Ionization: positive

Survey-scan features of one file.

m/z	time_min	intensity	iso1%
609.617	17.17	4.7e1	-
575.542	17.17	3.4e1	-
689.675	17.17	2.9e1	-
731.512	17.17	2.9e1	-
687.663	17.17	2.7e1	-
639.663	17.17	2.2e1	-
697.511	17.17	2.0e1	-
761.563	17.17	1.6e1	-
844.645	17.17	3.2e1	-
438.392	17.17	2.2e1	-
358.270	17.17	1.5e1	-
738.707	17.17	1.5e1	-
681.487	17.18	4.4e1	-
415.306	17.18	2.5e1	-
421.337	17.18	2.5e1	-
129.991	17.18	2.2e1	-
545.479	17.18	2.1e1	-
1356.971	17.18	1.9e1	-
402.296	17.18	1.3e1	-
627.563	17.19	3.3e1	-
535.496	17.19	2.7e1	-
1347.898	17.19	2.5e1	-
441.313	17.20	4.4e1	-
419.326	17.20	4.1e1	-
619.591	17.20	3.8e1	-
445.322	17.20	3.4e1	-
673.647	17.20	3.4e1	-
102.092	17.20	2.9e1	-
707.513	17.20	2.8e1	-
541.562	17.20	2.7e1	-
558.494	17.20	2.3e1	-
728.703	17.20	2.2e1	-
533.367	17.20	1.8e1	-
726.683	17.20	1.6e1	-
605.579	17.21	4.4e1	-
599.537	17.21	3.2e1	-
671.610	17.21	3.0e1	-
557.474	17.21	2.0e1	-
611.518	17.21	1.8e1	-
556.462	17.21	1.6e1	-
